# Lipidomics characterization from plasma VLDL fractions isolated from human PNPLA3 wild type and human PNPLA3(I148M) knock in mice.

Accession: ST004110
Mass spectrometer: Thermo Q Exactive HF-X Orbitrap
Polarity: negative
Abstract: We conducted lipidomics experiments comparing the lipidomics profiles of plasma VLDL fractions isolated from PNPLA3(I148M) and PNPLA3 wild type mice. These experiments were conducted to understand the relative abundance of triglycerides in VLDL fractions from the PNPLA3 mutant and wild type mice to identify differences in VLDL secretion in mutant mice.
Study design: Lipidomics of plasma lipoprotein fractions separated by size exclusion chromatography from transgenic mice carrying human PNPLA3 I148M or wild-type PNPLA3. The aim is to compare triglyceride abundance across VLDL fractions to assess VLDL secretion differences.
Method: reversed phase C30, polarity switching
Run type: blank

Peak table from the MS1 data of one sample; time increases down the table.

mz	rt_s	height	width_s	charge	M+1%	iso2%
808.8354	1521	8.7e4	4	-	-	-
341.1582	1522	2.5e5	9	-	-	-
371.9016	1522	2.5e5	11	-	-	-
272.1371	1522	2.4e5	6	-	-	-
264.9346	1522	2.4e5	6	-	-	-
347.1689	1522	2.3e5	6	-	-	-
258.1213	1522	2.2e5	8	-	-	-
332.9225	1522	2.0e5	5	-	-	-
344.1193	1522	1.9e5	11	-	-	-
339.1792	1522	1.9e5	5	-	-	-
386.1799	1522	1.8e5	5	-	-	-
295.0162	1522	1.8e5	8	-	-	-
325.1636	1522	1.8e5	5	-	-	-
427.2066	1522	1.7e5	5	-	-	-
369.1534	1522	1.7e5	8	-	-	-
400.9098	1522	1.7e5	4	-	-	-
355.1742	1522	1.7e5	6	-	-	-
379.1508	1522	1.6e5	11	-	-	-
430.9286	1522	1.6e5	8	-	-	-
385.1848	1522	1.5e5	5	-	-	-
443.2019	1522	1.5e5	6	-	-	-
468.8975	1522	1.5e5	4	-	-	-
582.8810	1522	1.5e5	6	-	-	-
266.9105	1522	1.5e5	10	-	-	-
604.8730	1522	1.4e5	4	-	-	-
363.0041	1522	1.4e5	5	-	-	-
285.9675	1522	1.4e5	9	-	-	-
370.1850	1522	1.3e5	4	-	-	-
1733.9415	1522	1.3e5	18	-	-	-
363.8765	1522	1.2e5	9	-	-	-
475.8091	1522	1.2e5	5	-	-	-
255.1098	1522	1.1e5	7	-	-	-
398.1798	1522	1.1e5	5	-	-	-
372.1640	1522	1.1e5	4	-	-	-
507.8770	1522	1.1e5	5	-	-	-
202.9180	1522	1.0e5	14	-	-	-
415.2070	1522	1.0e5	5	-	-	-
349.1400	1522	1.0e5	7	-	-	-
297.1688	1522	9.6e4	4	-	-	-
399.1623	1522	9.3e4	5	-	-	-
230.0416	1522	8.4e4	8	-	-	-
498.9791	1522	7.1e4	4	-	-	-
457.2173	1523	2.4e5	6	-	-	-
327.1429	1523	2.2e5	8	-	-	-
446.9064	1523	2.2e5	8	-	-	-
439.1564	1523	2.1e5	5	-	-	-
441.2222	1523	1.9e5	5	-	-	-
429.1727	1523	1.7e5	9	-	-	-
441.1358	1523	1.7e5	6	-	-	-
498.9167	1523	1.7e5	7	-	-	-
439.2064	1523	1.6e5	5	-	-	-
514.8939	1523	1.5e5	10	-	-	-
473.2124	1523	1.5e5	6	-	-	-
383.1690	1523	1.5e5	5	-	-	-
536.8855	1523	1.4e5	13	-	-	-
301.1636	1523	1.4e5	9	-	-	-
336.9424	1523	1.3e5	6	-	-	-
273.0848	1523	1.3e5	11	-	-	-
343.9952	1523	1.3e5	8	-	-	-
236.1141	1523	1.3e5	4	-	-	-
315.1790	1523	1.3e5	6	-	-	-
1833.9344	1523	1.3e5	11	-	-	-
401.1415	1523	1.3e5	8	-	-	-
361.1850	1523	1.2e5	5	-	-	-
404.9286	1523	1.2e5	9	-	-	-
411.2117	1523	1.2e5	6	-	-	-
368.1691	1523	1.1e5	5	-	-	-
425.1914	1523	1.1e5	5	-	-	-
566.9038	1523	1.1e5	5	-	-	-
455.2024	1523	1.0e5	4	-	-	-
414.1752	1523	9.3e4	5	-	-	-
227.9004	1523	8.8e4	6	-	-	-
345.1036	1523	8.6e4	6	-	-	-
525.2048	1523	8.6e4	4	-	-	-
555.2154	1523	8.3e4	3	-	-	-
493.8203	1523	7.9e4	8	-	-	-
387.1643	1524	1.8e5	7	-	-	-
259.1052	1524	1.7e5	8	-	-	-
224.8637	1524	1.4e5	14	-	-	-
487.2279	1524	1.3e5	3	-	-	-
200.9192	1524	1.2e5	12	-	-	-
373.1477	1524	1.2e5	7	-	-	-
401.1796	1524	1.2e5	6	-	-	-
384.1646	1524	9.4e4	4	-	-	-
397.1966	1524	7.3e4	4	-	-	-
276.9736	1524	1.6e5	5	-	-	-
260.9163	1524	1.3e5	5	-	-	-
272.9596	1524	1.0e5	15	-	-	-
349.8756	1524	9.7e4	10	-	-	-
288.9367	1525	2.2e5	7	-	-	-
303.8870	1525	1.3e5	12	-	-	-
301.8891	1525	1.2e5	6	-	-	-
1633.9482	1525	1.2e5	17	-	-	-
303.9140	1526	2.4e5	10	1	30	-
228.9056	1526	1.6e5	7	-	-	-
209.9266	1526	1.2e5	6	-	-	-
1305.9541	1526	1.0e5	8	-	-	-
317.9658	1527	1.9e5	12	-	-	-
248.9496	1527	1.9e5	18	-	-	-
221.8788	1527	1.1e5	6	-	-	-
288.1402	1529	1.5e5	9	-	-	-
257.9089	1530	9.7e4	10	-	-	-
249.0018	1533	1.9e5	7	-	-	-
366.9059	1533	1.8e5	6	-	-	-
248.9391	1533	1.6e5	5	-	-	-
249.0233	1533	1.2e5	28	-	-	-
1205.9609	1533	7.6e4	17	-	-	-
220.8775	1534	2.5e5	10	-	-	-
209.9266	1534	2.5e5	4	-	-	-
390.8709	1534	2.3e5	5	-	-	-
219.8783	1534	2.0e5	14	-	-	-
248.9973	1534	2.0e5	19	-	-	-
216.8795	1534	1.8e5	16	-	-	-
207.8367	1534	1.8e5	3	-	-	-
229.9373	1534	1.5e5	7	-	-	-
218.8778	1534	9.7e4	18	-	-	-
1405.9480	1534	8.4e4	16	-	-	-
282.9425	1534	8.3e4	37	-	-	-
224.8800	1535	1.2e5	17	-	-	-
224.8608	1538	1.2e5	27	-	-	-
249.9639	1538	8.8e4	6	-	-	-
357.0625	1545	2.2e5	6	-	-	-
285.9091	1545	2.1e5	4	-	-	-
237.9304	1545	2.0e5	4	-	-	-
365.8846	1545	1.8e5	4	-	-	-
207.8366	1545	1.7e5	4	-	-	-
205.8394	1545	1.6e5	5	-	-	-
239.9029	1545	1.5e5	4	-	-	-
275.8796	1545	1.2e5	7	-	-	-
223.9017	1545	1.0e5	5	-	-	-
361.8902	1545	8.9e4	7	-	-	-
322.8870	1545	8.1e4	7	-	-	-
371.9014	1545	7.7e4	7	-	-	-
203.0600	1546	2.1e5	29	-	-	-
204.9566	1546	1.8e5	106	-	-	-
434.8724	1547	9.8e4	27	-	-	-
502.8602	1547	9.1e4	19	-	-	-
372.9019	1548	1.8e5	28	-	-	-
570.8473	1550	7.4e4	27	-	-	-
226.9177	1553	8.4e4	23	-	-	-
215.1286	1555	8.0e4	17	-	-	-
224.8646	1555	7.3e4	16	-	-	-
440.8895	1559	1.1e5	27	-	-	-
508.8767	1561	7.5e4	42	-	-	-
224.8609	1562	7.8e4	23	-	-	-
249.0492	1569	2.3e5	7	-	-	-
222.8782	1571	2.1e5	4	-	-	-
209.9267	1571	1.7e5	5	-	-	-
299.9194	1571	1.4e5	5	-	-	-
219.8784	1571	1.2e5	5	-	-	-
220.8775	1571	1.1e5	7	-	-	-
365.8847	1571	8.8e4	4	-	-	-
1405.9474	1573	9.6e4	11	-	-	-
383.0782	1580	1.1e5	4	-	-	-
357.0625	1588	1.6e5	9	-	-	-
248.9449	1596	8.0e4	10	-	-	-
248.9046	1598	2.3e5	19	-	-	-
249.0414	1604	1.8e5	16	-	-	-
248.7306	1605	1.1e5	15	-	-	-
248.9973	1605	9.1e4	15	-	-	-
224.8649	1606	8.5e4	16	-	-	-
1965.9268	1606	7.1e4	16	-	-	-
209.9264	1610	1.4e5	5	-	-	-
250.9811	1610	1.3e5	5	-	-	-
232.9317	1610	1.1e5	10	-	-	-
357.0624	1613	1.6e5	5	-	-	-
446.9067	1620	7.3e4	10	-	-	-
303.9140	1622	1.6e5	7	-	-	-
248.9493	1622	1.0e5	11	-	-	-
357.0624	1623	2.4e5	5	-	-	-
248.9451	1626	1.3e5	31	-	-	-
249.0414	1628	1.6e5	14	-	-	-
249.0093	1649	7.4e4	14	-	-	-
357.0623	1650	2.1e5	9	-	-	-
401.0880	1650	1.4e5	9	-	-	-
224.8675	1650	8.1e4	32	-	-	-
383.0778	1652	1.0e5	10	-	-	-
232.9319	1668	7.3e4	6	-	-	-
225.8974	1669	1.8e5	3	-	-	-
250.8475	1669	8.6e4	13	-	-	-
316.9484	1670	8.2e4	24	-	-	-
200.9191	1673	1.5e5	102	-	-	-
272.8989	1676	7.8e4	16	-	-	-
1733.9409	1678	7.9e4	23	-	-	-
561.8789	1680	7.1e4	26	-	-	-
236.9295	1683	1.0e5	13	-	-	-
224.8686	1685	9.6e4	19	-	-	-
248.9407	1686	2.1e5	28	-	-	-
357.0625	1688	2.0e5	5	-	-	-
248.8502	1688	1.8e5	4	-	-	-
209.0455	1688	7.5e4	25	-	-	-
212.9647	1699	7.7e4	6	-	-	-
249.0066	1700	1.6e5	10	-	-	-
248.9450	1700	1.4e5	5	-	-	-
249.2198	1701	8.1e4	38	-	-	-
335.9929	1701	7.1e4	73	-	-	-
248.9494	1702	1.4e5	12	-	-	-
224.8698	1703	1.1e5	11	-	-	-
325.1847	1703	8.4e4	74	-	-	-
215.8682	1707	1.7e5	6	-	-	-
326.8660	1707	9.8e4	52	-	-	-
239.9030	1708	7.1e4	52	-	-	-
249.2133	1710	1.1e5	15	-	-	-
236.9297	1711	2.2e5	16	-	-	-
249.0027	1711	1.7e5	21	-	-	-
232.9318	1711	1.1e5	8	-	-	-
209.9265	1711	1.0e5	22	-	-	-
304.9145	1712	7.3e4	28	-	-	-
249.0072	1717	1.6e5	5	-	-	-
1633.9422	1720	7.5e4	13	-	-	-
248.9443	1723	1.8e5	11	-	-	-
235.9192	1730	7.2e4	24	-	-	-
